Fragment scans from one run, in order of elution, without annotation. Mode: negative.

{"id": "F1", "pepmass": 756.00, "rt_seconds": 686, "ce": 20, "mzs": [391.00,408.89,417.94,439.04,447.91,467.95,492.04,495.86,511.97,531.95,551.88,571.92,575.96,609.91,616.03,631.94,635.95,675.81,691.91,695.91,715.84,756.01], "intensities": [32.6,31.5,50.0,34.8,30.4,32.6,33.7,34.8,51.1,31.5,46.7,45.7,45.7,62.0,62.0,54.3,39.1,29.3,35.9,47.8,67.4,100.0]}

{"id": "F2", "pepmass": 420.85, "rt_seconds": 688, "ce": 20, "mzs": [214.98,249.01,257.03,267.08,276.97,301.03,312.96,314.97,316.92,319.00,320.99,336.90,340.96,341.56,352.94,357.02,360.94,373.13,380.93,400.92,402.96,420.94], "intensities": [6.2,7.1,8.5,6.0,11.6,12.7,7.3,7.3,13.7,6.5,9.9,6.5,55.6,6.0,8.2,6.0,33.5,7.9,37.2,37.5,9.4,100.0]}

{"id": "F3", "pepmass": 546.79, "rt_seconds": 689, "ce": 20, "mzs": [304.94,312.95,314.94,323.05,340.95,343.00,356.97,362.96,378.90,381.01,382.95,402.90,406.92,418.91,426.94,442.84,446.89,466.96,486.89,506.94,526.89,546.91], "intensities": [21.3,25.7,21.9,30.6,23.5,39.9,20.2,37.7,18.6,24.0,21.3,33.9,19.7,22.4,36.1,18.0,42.6,19.7,24.6,31.7,31.7,100.0]}

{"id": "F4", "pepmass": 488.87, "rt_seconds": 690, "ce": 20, "mzs": [300.95,305.00,316.96,321.05,322.97,324.99,340.98,342.97,344.95,348.95,359.10,364.97,368.98,380.94,384.96,388.95,404.92,408.93,428.94,448.89,468.90,488.90], "intensities": [14.1,16.7,11.3,12.3,11.1,29.5,8.4,10.3,24.7,8.7,18.5,19.8,11.7,9.5,8.0,28.0,8.5,29.6,29.5,41.2,42.5,100.0]}

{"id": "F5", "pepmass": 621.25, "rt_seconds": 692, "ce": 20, "mzs": [159.06,191.14,347.00,356.99,368.96,376.94,392.92,394.99,396.99,414.93,416.96,436.90,456.94,460.89,476.91,480.90,536.90,540.88,560.85,600.90,620.86,621.40], "intensities": [17.3,20.9,18.2,14.1,28.6,26.4,26.8,24.1,21.8,21.4,38.6,30.4,37.7,25.0,22.7,20.5,15.0,24.5,31.4,44.6,100.0,18.2]}

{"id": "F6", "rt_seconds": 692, "mzs": [427.54,500.00,673.15,709.44,719.23,738.12,762.83,789.08,923.60], "intensities": [5.1,3.1,100.0,2.4,26.4,5.1,20.1,44.5,4.7]}

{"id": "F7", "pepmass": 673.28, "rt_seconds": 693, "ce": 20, "mzs": [282.26,283.27,307.15,325.05,329.01,341.03,349.05,381.04,382.90,389.04,408.84,420.93,424.95,428.91,442.92,488.86,528.86,545.00,572.84,612.90,652.92,673.38], "intensities": [54.0,100.0,3.7,6.5,4.4,3.4,3.7,3.5,4.1,4.0,4.2,5.2,4.5,4.6,6.0,4.1,3.4,3.7,3.5,4.8,7.8,4.1]}

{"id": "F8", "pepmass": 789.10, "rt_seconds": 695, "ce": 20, "mzs": [103.23,281.27,282.17,283.44,284.26,309.15,327.20,328.23,366.93,370.94,388.84,420.17,438.90,478.24,479.23,479.47,507.21,512.94,568.95,628.91,788.86,789.27], "intensities": [12.8,89.6,33.7,11.6,11.6,14.0,72.1,100.0,25.6,23.3,17.4,11.6,9.3,58.2,80.2,11.6,16.3,11.6,10.5,14.0,25.6,41.9]}

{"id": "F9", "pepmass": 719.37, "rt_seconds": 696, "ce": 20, "mzs": [320.94,414.70,514.87,638.86], "intensities": [33.3,100.0,38.1,42.8]}

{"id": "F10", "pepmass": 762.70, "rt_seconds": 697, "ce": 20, "mzs": [195.93,229.25,255.21,255.59,283.22,327.24,403.00,434.14,442.99,452.15,498.91,506.19,516.93,518.99,561.52,674.86,716.40,743.09,762.39,762.78], "intensities": [7.8,15.5,100.0,2.3,17.1,90.7,7.0,2.3,4.7,38.8,3.1,2.3,10.9,6.2,7.8,7.8,6.2,3.1,17.1,6.2]}

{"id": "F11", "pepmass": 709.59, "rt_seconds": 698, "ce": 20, "mzs": [255.25,329.95,359.96,375.17,393.91,412.92,413.85,418.02,422.94,423.96,427.92,438.85,445.91,458.04,483.99,497.85,549.94,572.65,625.97,669.89,689.84,709.95], "intensities": [24.1,41.4,20.7,29.9,23.0,18.4,31.0,25.3,26.4,20.7,20.7,24.1,39.1,27.6,40.2,24.1,19.5,24.1,29.9,48.3,29.9,100.0]}

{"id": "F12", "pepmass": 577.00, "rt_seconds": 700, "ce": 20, "mzs": [317.02,320.95,328.99,343.00,345.00,353.00,364.90,368.99,372.98,382.99,390.98,392.98,412.94,432.94,452.94,456.92,476.91,496.86,516.94,536.88,556.87,576.91], "intensities": [16.0,14.6,12.5,11.3,14.6,17.4,18.3,17.2,23.3,11.5,12.7,37.2,25.4,20.2,16.0,19.5,24.7,23.3,25.4,16.5,31.8,100.0]}

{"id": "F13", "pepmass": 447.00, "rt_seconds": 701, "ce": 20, "mzs": [262.98,284.90,298.92,300.99,303.02,305.04,317.01,319.00,321.03,322.96,326.98,338.96,340.93,342.98,346.97,359.02,366.98,386.93,401.01,406.94,426.95,446.92], "intensities": [9.1,8.0,12.5,9.0,27.6,8.1,21.1,9.1,9.7,32.3,16.7,21.7,13.7,26.2,30.5,26.5,41.6,37.0,9.7,36.1,39.1,100.0]}

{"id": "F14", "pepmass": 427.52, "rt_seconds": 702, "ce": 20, "mzs": [167.10,298.15,319.01,321.90,323.93,326.92,328.01,339.98,344.04,345.86,347.93,363.82,366.97,367.96,380.28,381.26,386.95,387.92,406.92,407.89,427.18,427.90], "intensities": [9.5,9.5,12.5,16.4,19.0,10.3,26.7,17.7,15.1,10.3,17.7,12.1,25.0,20.3,17.7,13.4,10.8,32.8,16.4,43.5,37.1,100.0]}

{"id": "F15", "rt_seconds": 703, "mzs": [456.00,489.00,581.25,835.20], "intensities": [37.5,100.0,33.3,16.7]}

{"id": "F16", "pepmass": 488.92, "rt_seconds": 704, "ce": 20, "mzs": [300.99,301.30,304.96,316.98,320.96,324.98,340.97,342.99,344.98,360.92,364.95,368.95,380.92,384.97,388.92,400.92,408.95,420.95,428.94,448.91,468.92,488.92], "intensities": [13.0,8.6,15.0,16.4,6.7,24.9,11.1,10.7,13.8,11.0,14.2,15.0,7.2,11.3,15.8,9.4,30.2,8.9,32.7,28.1,43.1,100.0]}

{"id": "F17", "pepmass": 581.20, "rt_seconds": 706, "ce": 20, "mzs": [319.14,328.94,352.94,357.01,373.00,374.99,376.96,394.92,396.97,412.96,414.94,416.91,418.95,436.96,456.92,460.89,480.91,500.92,520.91,540.91,560.90,580.91], "intensities": [13.7,13.7,13.7,15.6,17.4,13.1,42.1,14.1,22.6,16.0,30.9,35.9,12.9,22.4,22.6,18.9,33.2,23.7,25.7,30.9,37.1,100.0]}

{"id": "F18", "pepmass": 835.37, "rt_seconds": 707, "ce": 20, "mzs": [283.25,284.32,346.98,396.99,401.00,401.85,419.18,420.22,437.20,438.14,452.81,460.89,466.98,586.93,610.94,615.00,666.91,690.92,714.80,748.34,754.90,835.31], "intensities": [23.2,67.9,19.6,14.3,21.4,21.4,55.4,58.9,67.9,100.0,14.3,26.8,19.6,35.7,67.9,16.1,16.1,21.4,21.4,51.8,26.8,41.1]}

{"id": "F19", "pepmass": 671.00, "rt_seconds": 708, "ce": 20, "mzs": [315.00,321.01,327.05,354.86,390.94,401.00,425.00,426.96,446.91,458.92,466.88,486.93,506.91,510.88,546.86,550.93,570.92,590.85,610.85,630.89,650.96,670.91], "intensities": [21.4,22.1,20.8,20.1,21.4,31.2,21.4,55.2,67.5,22.7,50.6,46.1,29.2,26.0,37.0,28.6,56.5,29.2,38.3,29.2,33.8,100.0]}

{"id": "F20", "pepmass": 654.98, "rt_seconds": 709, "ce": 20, "mzs": [347.08,355.00,366.98,390.92,404.95,410.90,426.92,430.88,436.90,450.91,468.91,490.90,492.92,508.97,510.92,514.91,554.89,574.86,594.85,614.90,634.90,654.87], "intensities": [39.0,30.5,25.4,27.7,28.2,35.0,27.7,62.7,27.7,40.1,29.4,65.0,26.0,26.6,54.8,32.8,41.8,42.9,34.5,61.0,65.0,100.0]}

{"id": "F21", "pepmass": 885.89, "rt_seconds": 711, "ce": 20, "mzs": [283.23,303.20,315.05,354.99,419.18,477.90,546.99,547.93,581.25,599.14,601.97,605.86,641.86,661.90,701.82,702.85,722.00,723.19,727.91,777.95,805.84,845.77], "intensities": [10.3,17.3,13.8,13.8,100.0,8.6,17.3,12.1,29.3,31.1,20.7,15.5,12.1,25.0,11.2,10.3,10.3,10.3,8.6,20.7,9.5,28.5]}

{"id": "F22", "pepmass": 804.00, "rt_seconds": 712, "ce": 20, "mzs": [253.20,254.19,281.23,282.30,317.10,358.05,421.88,465.86,479.16,479.44,480.17,507.17,513.94,559.98,599.95,637.88,713.94,723.78,742.42,743.40,743.85,744.42], "intensities": [56.4,37.6,57.4,38.6,11.9,17.8,12.9,9.9,32.7,9.9,36.6,13.9,19.8,21.8,23.8,21.8,10.9,10.9,11.9,50.5,15.8,100.0]}

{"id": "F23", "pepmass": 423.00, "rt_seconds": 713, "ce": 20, "mzs": [171.23,243.02,247.07,249.30,258.94,278.97,295.05,298.98,299.45,302.93,318.98,321.05,322.98,335.06,339.05,343.01,362.93,379.00,382.91,402.95,422.93,423.34], "intensities": [6.3,5.8,7.6,13.9,5.5,23.0,5.5,87.5,5.5,15.7,26.2,7.3,26.4,16.0,15.4,34.5,49.0,7.1,45.0,44.0,100.0,10.5]}

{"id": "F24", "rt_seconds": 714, "mzs": [407.00,414.33,447.07,477.50,496.50,602.36,629.50,640.79,716.71,767.50], "intensities": [50.0,100.0,50.0,30.0,20.0,25.0,10.0,90.0,30.0,10.0]}

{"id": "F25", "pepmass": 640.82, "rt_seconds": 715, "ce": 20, "mzs": [317.03,320.94,350.92,356.98,369.05,388.92,416.91,440.92,456.87,472.87,476.89,496.91,500.91,520.91,534.95,536.86,540.91,560.89,580.96,600.90,620.83,640.88], "intensities": [14.0,14.5,16.7,18.6,20.4,25.8,30.3,16.3,22.6,14.5,54.7,17.7,18.1,42.5,19.0,23.5,26.2,29.0,24.9,24.4,40.7,100.0]}

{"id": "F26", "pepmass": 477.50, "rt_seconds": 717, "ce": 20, "mzs": [220.97,302.99,306.99,312.97,327.88,328.93,331.93,333.05,334.02,336.92,353.96,371.95,373.95,393.90,396.88,397.92,416.95,417.95,436.94,437.95,457.95,477.21], "intensities": [18.2,37.3,37.3,21.8,16.4,31.8,18.2,19.1,20.9,20.0,40.9,19.1,43.6,20.0,31.8,23.6,19.1,38.2,44.6,56.4,55.5,100.0]}

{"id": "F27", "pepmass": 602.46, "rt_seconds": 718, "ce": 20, "mzs": [310.96,318.95,325.02,339.02,345.02,354.92,379.08,384.95,390.93,396.90,415.03,418.88,422.90,432.81,435.00,462.91,478.95,482.88,522.92,562.90,582.83,583.03], "intensities": [44.2,51.9,42.3,75.0,40.4,69.2,100.0,40.4,57.7,44.2,57.7,84.6,40.4,42.3,51.9,63.5,42.3,84.6,55.8,65.4,57.7,59.6]}

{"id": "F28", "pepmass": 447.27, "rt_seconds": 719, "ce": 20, "mzs": [298.96,301.05,302.97,317.01,319.02,320.97,322.97,324.98,327.02,331.01,338.93,340.95,342.96,346.96,358.99,362.95,366.94,378.96,386.92,406.91,426.90,446.93], "intensities": [9.6,13.1,19.8,16.8,13.8,8.7,34.0,6.8,17.2,7.6,8.9,6.6,16.1,29.2,30.1,6.6,24.7,7.2,37.0,31.0,36.2,100.0]}

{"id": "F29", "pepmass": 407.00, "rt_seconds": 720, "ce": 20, "mzs": [226.95,237.02,243.02,262.97,281.00,298.95,301.01,302.98,305.02,307.00,318.93,321.04,322.95,327.01,338.98,341.01,342.92,346.97,366.98,386.97,387.20,406.94], "intensities": [3.4,3.6,4.4,4.3,3.6,6.4,6.8,14.0,4.7,14.9,6.1,5.0,7.3,24.8,6.6,5.5,3.4,43.1,51.6,34.8,12.2,100.0]}

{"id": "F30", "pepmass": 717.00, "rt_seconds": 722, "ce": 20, "mzs": [253.20,255.24,320.90,384.90,402.83,424.87,432.91,452.87,496.95,500.85,512.93,516.93,533.16,553.00,590.85,596.80,636.94,656.89,676.85,696.83,716.82,716.97], "intensities": [30.8,100.0,26.4,22.0,28.6,27.5,34.1,22.0,19.8,33.0,41.7,19.8,25.3,30.8,64.8,20.9,36.3,33.0,28.6,34.1,72.5,30.8]}

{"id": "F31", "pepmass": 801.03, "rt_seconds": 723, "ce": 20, "mzs": [309.23,377.10,412.94,417.05,418.97,428.90,456.91,467.05,492.85,501.01,528.84,541.05,572.95,580.87,636.84,640.85,680.91,722.90,760.97,780.82,800.92,801.41], "intensities": [34.5,38.2,34.5,61.8,43.6,34.5,43.6,49.1,60.0,56.3,38.2,43.6,38.2,54.5,47.3,58.2,34.5,49.1,52.7,54.5,100.0,40.0]}

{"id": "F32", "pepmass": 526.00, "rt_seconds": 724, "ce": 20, "mzs": [248.99,298.08,314.00,357.98,359.99,361.97,363.95,377.95,379.92,381.97,401.94,405.93,417.90,419.93,422.03,425.90,445.93,465.90,485.92,490.26,505.93,525.94], "intensities": [9.3,9.3,12.2,14.0,8.7,15.8,11.3,10.9,10.4,12.7,16.2,20.4,10.7,11.8,10.0,20.7,20.0,20.0,40.9,17.6,34.7,100.0]}

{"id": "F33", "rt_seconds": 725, "mzs": [405.40,414.71,420.00,425.50,438.36,470.20,665.00,713.00,747.14,774.29,865.50,889.67], "intensities": [7.7,3.8,5.1,26.9,6.4,5.1,23.1,23.1,100.0,42.3,2.6,10.3]}

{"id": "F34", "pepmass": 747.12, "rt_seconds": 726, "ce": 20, "mzs": [327.14,328.21,328.87,375.14,400.93,408.85,412.95,427.10,432.91,436.17,437.23,482.95,502.97,602.97,646.96,666.94,686.90,687.38,706.83,726.85,746.89,747.35], "intensities": [5.0,4.6,5.3,12.0,6.3,4.8,4.4,4.4,5.5,26.6,17.9,5.0,8.1,4.8,6.6,8.5,7.0,100.0,4.4,4.4,18.6,7.9]}

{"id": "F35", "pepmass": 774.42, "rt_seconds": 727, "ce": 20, "mzs": [281.20,282.26,305.15,311.27,327.16,329.24,331.25,376.15,403.16,444.25,446.20,460.21,462.24,463.20,464.23,464.74,488.73,508.24,510.15,536.28,728.38,774.37], "intensities": [13.7,7.3,6.7,9.5,14.2,100.0,53.1,13.7,35.5,28.5,14.5,22.9,82.1,12.3,67.6,7.8,8.9,7.3,8.9,10.6,12.9,90.8]}

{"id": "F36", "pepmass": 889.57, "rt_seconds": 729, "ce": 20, "mzs": [297.19,298.09,305.25,306.28,307.28,309.30,375.21,377.24,401.23,402.20,403.17,404.17,419.21,420.20,421.23,445.18,517.37,565.41,582.20,583.20,601.25,889.40], "intensities": [4.3,6.4,12.1,12.3,3.5,15.2,4.0,3.4,5.8,6.1,4.0,3.0,12.3,13.1,9.1,3.2,3.5,4.9,2.6,3.2,3.3,100.0]}

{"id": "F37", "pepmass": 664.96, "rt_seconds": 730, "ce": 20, "mzs": [354.99,386.93,392.98,396.99,420.91,436.90,440.89,454.94,458.85,460.91,480.90,496.87,500.89,536.96,564.88,584.98,619.39,624.90,644.93,646.86,647.54,664.82], "intensities": [20.1,18.5,19.0,22.8,20.1,22.8,25.5,19.6,19.0,37.0,33.2,28.8,26.1,23.9,28.3,21.2,26.1,27.7,39.1,21.2,19.0,100.0]}

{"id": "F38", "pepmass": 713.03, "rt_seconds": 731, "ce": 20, "mzs": [348.94,424.94,429.21,436.92,443.31,448.92,458.92,484.93,488.95,508.89,528.95,546.93,548.89,552.86,568.92,572.91,592.88,632.86,672.85,692.87,712.88,713.39], "intensities": [32.1,34.2,38.6,33.2,40.8,30.4,32.6,40.8,45.7,40.2,39.1,32.6,46.7,28.8,31.0,38.0,39.7,57.1,43.5,49.5,96.2,100.0]}

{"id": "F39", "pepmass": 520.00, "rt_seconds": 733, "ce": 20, "mzs": [308.01,330.04,334.09,336.03,352.04,354.04,355.93,371.99,375.94,395.95,399.93,411.97,415.92,419.93,435.96,439.91,459.94,474.18,479.96,499.90,519.96,520.32], "intensities": [13.2,8.3,9.6,14.5,12.0,13.6,25.4,8.3,21.3,26.1,18.4,14.9,14.3,28.3,8.6,22.1,34.4,29.4,35.7,30.5,100.0,30.0]}

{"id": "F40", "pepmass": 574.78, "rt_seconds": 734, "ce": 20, "mzs": [323.04,331.02,342.97,346.96,350.99,367.00,370.95,391.00,406.92,410.90,414.96,430.91,435.05,450.92,454.87,471.00,474.91,494.89,514.95,534.87,554.90,574.89], "intensities": [25.1,21.6,26.3,22.2,25.7,21.3,34.9,34.9,24.9,43.5,27.2,30.5,21.6,34.6,29.9,21.9,29.3,32.5,35.8,45.8,41.4,100.0]}

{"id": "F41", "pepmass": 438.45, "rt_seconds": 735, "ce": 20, "mzs": [295.08,298.95,307.10,311.09,315.00,319.01,330.98,333.06,335.00,338.98,342.09,347.00,350.99,354.91,358.95,374.90,378.97,390.94,398.90,417.90,418.92,438.28], "intensities": [10.6,13.5,13.8,17.0,18.9,13.8,16.0,12.2,13.8,37.2,10.6,9.6,24.7,19.9,51.3,9.9,64.4,9.3,100.0,11.5,70.5,41.6]}

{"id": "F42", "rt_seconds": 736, "mzs": [407.52,430.89,462.50,483.00,531.83,545.71,582.12,599.17,688.00,717.35,745.24,766.92,790.95,820.17], "intensities": [4.7,3.6,3.6,3.3,2.5,23.4,3.3,2.5,7.4,13.8,15.7,100.0,79.9,12.4]}

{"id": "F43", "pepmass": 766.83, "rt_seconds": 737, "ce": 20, "mzs": [259.22,283.24,303.22,304.34,305.26,331.23,480.21,481.35], "intensities": [2.3,9.6,100.0,2.3,8.0,11.1,17.1,3.1]}

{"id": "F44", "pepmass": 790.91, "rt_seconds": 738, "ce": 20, "mzs": [196.05,283.24,305.04,327.21,329.26,462.95,464.88,472.89,480.22,480.77,494.89,506.85,518.94,538.86,545.00,586.85,626.79,644.82,652.85,670.76,744.72,790.82], "intensities": [11.8,100.0,22.4,78.8,10.6,45.9,11.8,11.8,87.1,24.7,11.8,17.7,15.3,25.9,17.7,28.2,21.2,14.1,10.6,11.8,11.8,15.3]}

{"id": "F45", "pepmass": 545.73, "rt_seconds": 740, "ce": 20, "mzs": [297.90,318.00,327.00,339.98,342.03,362.01,373.99,379.99,381.95,392.00,401.95,405.94,425.86,441.92,445.95,465.91,482.00,485.89,506.11,525.86,545.34,545.96], "intensities": [30.0,16.0,20.5,15.0,34.0,18.5,13.5,24.5,26.5,14.5,25.5,14.0,14.0,22.5,16.5,45.5,16.0,23.0,14.0,48.0,29.5,100.0]}

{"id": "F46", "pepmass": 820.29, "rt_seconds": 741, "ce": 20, "mzs": [305.14,309.26,312.21,315.25,331.31,359.28,390.05,397.95,406.85,419.31,445.98,461.85,508.02,536.00,589.86,595.92,615.90,699.84,758.51,760.52,779.92,820.56], "intensities": [20.5,22.5,21.9,21.2,23.2,54.3,15.9,16.6,23.8,15.2,31.8,20.5,13.9,15.9,17.9,38.4,27.8,17.2,15.2,20.5,14.6,100.0]}

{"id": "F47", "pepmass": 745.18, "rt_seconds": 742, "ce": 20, "mzs": [281.24,282.22,283.21,336.99,338.95,399.11,406.96,430.87,452.94,456.92,462.85,476.89,479.00,481.07,500.88,516.88,644.88,656.85,676.80,684.92,744.86,745.36], "intensities": [31.1,100.0,26.8,15.9,35.4,32.9,20.7,15.9,18.9,20.1,25.6,23.8,17.1,15.9,16.5,20.1,25.0,20.1,18.3,34.2,48.2,94.5]}

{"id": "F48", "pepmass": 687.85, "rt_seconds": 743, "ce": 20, "mzs": [122.99,123.34,255.25,355.25,377.86,394.95,408.00,416.05,418.00,443.90,449.26,483.88,507.97,544.01,547.83,587.85,603.99,607.93,643.46,647.90,687.64,687.85], "intensities": [100.0,40.9,27.3,45.5,20.5,13.6,29.5,17.0,17.0,14.8,72.7,31.8,15.9,35.2,20.5,17.0,18.2,14.8,30.7,35.2,27.3,55.7]}

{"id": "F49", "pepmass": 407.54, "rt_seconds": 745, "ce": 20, "mzs": [151.04,219.10,238.95,259.01,299.05,301.10,304.94,307.96,320.03,325.93,327.95,339.01,343.98,348.02,362.02,363.32,367.97,387.22,387.94,389.25,407.20,407.92], "intensities": [1.7,1.5,2.6,2.0,1.9,4.1,4.1,4.7,2.5,1.7,6.1,1.5,3.6,7.8,1.7,3.1,10.5,37.7,10.5,2.4,100.0,29.0]}

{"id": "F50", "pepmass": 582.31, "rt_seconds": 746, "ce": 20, "mzs": [297.26,298.31,305.05,318.95,337.99,373.95,377.91,386.95,398.15,398.96,415.92,443.00,458.86,478.90,481.90,501.89,506.40,522.98,536.42,541.94,561.92,582.44], "intensities": [26.0,15.4,5.0,4.7,6.4,4.7,4.6,4.5,5.6,5.2,4.7,6.6,5.7,5.2,5.7,4.6,4.6,7.5,100.0,4.3,4.6,8.0]}

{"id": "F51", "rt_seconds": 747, "mzs": [449.40,565.64,583.60,610.50,642.36,652.71,703.00,716.86,729.12,744.14,757.50,766.96,775.21,791.61,794.56,830.68], "intensities": [11.4,19.8,3.5,7.9,19.8,7.4,4.0,34.6,6.9,39.6,11.9,100.0,41.6,24.8,20.8,14.9]}

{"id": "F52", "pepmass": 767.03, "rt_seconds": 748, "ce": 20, "mzs": [259.23,260.26,283.26,284.39,301.37,303.23,304.25,331.30,354.96,452.40,453.00,454.99,474.91,479.05,480.21,481.17,514.95,538.95,583.02,682.86,721.60,767.35], "intensities": [5.4,4.8,7.5,3.4,3.8,100.0,75.2,6.9,4.4,3.0,4.8,3.8,4.0,3.6,13.7,20.8,3.0,3.4,5.8,3.2,3.6,16.3]}

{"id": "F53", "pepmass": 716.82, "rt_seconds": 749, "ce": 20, "mzs": [253.24,255.28,281.21,281.74,283.25,387.20,388.24,388.61,412.98,452.15,478.17,492.88,617.00], "intensities": [7.7,78.0,100.0,12.1,4.4,9.3,20.3,4.4,2.2,23.1,11.0,2.2,4.9]}

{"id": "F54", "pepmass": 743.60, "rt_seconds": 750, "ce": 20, "mzs": [281.21,281.74,282.24,310.20,449.34,459.91,478.25,479.20,481.23,684.10,743.36], "intensities": [100.0,13.4,66.8,10.7,3.2,2.8,8.3,7.9,4.7,7.9,28.5]}

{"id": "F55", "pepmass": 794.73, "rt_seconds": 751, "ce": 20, "mzs": [331.22,366.98,391.06,423.27,424.24,424.48,447.33,449.08,462.40,465.08,466.07,480.06,550.83,571.05], "intensities": [100.0,2.9,2.9,35.4,16.0,2.3,3.4,6.9,6.3,13.7,7.4,6.9,13.7,3.4]}

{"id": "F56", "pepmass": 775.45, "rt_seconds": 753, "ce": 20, "mzs": [284.25,309.25,313.26,327.18,328.24,329.19,330.24,403.16,404.22,426.90,433.05,444.18,446.25,447.22,462.24,463.21,464.25,465.21,465.64,729.53,775.35,775.56], "intensities": [6.4,9.6,8.7,18.0,19.9,16.1,17.0,14.5,7.7,7.7,6.8,9.6,14.8,42.4,15.1,17.7,89.4,100.0,8.7,5.8,29.3,27.0]}

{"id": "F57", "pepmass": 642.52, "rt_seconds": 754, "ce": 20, "mzs": [376.96,378.93,388.90,410.89,414.90,418.92,430.99,436.90,438.92,446.90,458.89,466.87,474.87,478.94,522.97,542.83,562.86,582.90,602.88,622.95,642.41,642.87], "intensities": [30.6,26.9,25.4,26.9,53.7,52.2,50.7,26.9,36.6,35.8,33.6,35.8,29.1,47.8,50.0,40.3,52.2,47.0,46.3,67.2,26.9,100.0]}

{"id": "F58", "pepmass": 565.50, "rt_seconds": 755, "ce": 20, "mzs": [283.24,341.06,349.99,356.99,360.95,362.10,369.06,371.01,381.05,381.88,385.04,401.00,402.89,416.90,420.03,505.00,505.94,519.46,521.51,535.46,545.89,565.42], "intensities": [10.5,9.6,5.1,6.8,9.2,5.3,6.4,6.4,7.4,5.1,18.1,15.4,6.8,7.8,7.0,8.4,8.6,7.6,9.9,9.6,11.3,100.0]}

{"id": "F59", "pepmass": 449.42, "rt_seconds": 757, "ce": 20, "mzs": [301.03,302.95,304.97,308.98,318.99,325.01,326.07,343.00,344.99,345.98,348.97,361.02,368.96,370.02,380.94,388.97,389.95,408.95,409.97,428.91,429.91,449.17], "intensities": [39.2,29.8,70.2,24.4,31.9,25.3,24.1,20.5,34.0,22.9,43.4,52.1,46.4,26.2,19.3,69.3,24.4,48.2,30.7,66.6,32.8,100.0]}

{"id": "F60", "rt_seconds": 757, "mzs": [406.60,464.00,475.18,635.82,703.64,716.78,728.22,745.15,766.92,791.29], "intensities": [2.2,4.6,3.1,3.1,4.9,16.1,2.8,100.0,27.8,9.3]}

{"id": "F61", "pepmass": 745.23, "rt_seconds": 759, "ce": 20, "mzs": [281.25,282.26,283.22,284.19,322.86,357.00,424.89,430.97,438.88,440.82,441.30,454.87,474.85,480.20,481.18,500.80,514.89,541.02,664.81,705.03,724.80,745.45], "intensities": [100.0,90.8,25.5,39.8,3.1,9.2,3.1,6.1,18.4,38.8,21.4,7.1,8.2,29.6,26.5,4.1,4.1,10.2,3.1,6.1,15.3,32.6]}

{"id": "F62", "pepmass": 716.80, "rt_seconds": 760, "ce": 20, "mzs": [253.28,255.24,281.22,281.60,283.23,336.92,338.93,356.93,387.21,389.20,402.98,414.99,452.23,468.90,472.95,492.86,527.04,579.05,632.86,656.86,716.44,716.89], "intensities": [10.3,42.7,75.9,15.9,4.3,5.2,4.3,7.3,3.0,3.9,3.9,3.9,29.3,7.8,3.4,4.3,3.4,3.9,6.0,3.4,100.0,9.5]}

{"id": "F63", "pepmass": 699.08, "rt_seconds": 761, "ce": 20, "mzs": [321.10,339.02,350.93,366.95,400.95,434.90,460.25,472.96,484.89,490.88,498.86,512.95,514.85,534.89,552.84,554.92,578.92,592.95,598.89,638.85,659.00,698.96], "intensities": [21.4,23.8,31.0,21.4,35.7,42.8,42.8,31.0,23.8,61.9,23.8,28.6,100.0,31.0,23.8,54.8,50.0,28.6,59.5,42.8,92.9,21.4]}

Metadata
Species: Mus musculus
Instrument: ABI Sciex 5500 QTrap
Time: embryonic day 18.5
Material: embryonic eye lens
Method: precursor scan 283, negative mode, C18
Genotype: wild type
This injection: chromatography: Reversed phase; Thermo Accucore C18 (100 x 4.6mm, 2um); sample source: Eye lens tissue
Title: Deficiency in glutathione peroxidase 4 (GPX4) results in abnormal lens development and newborn cataract
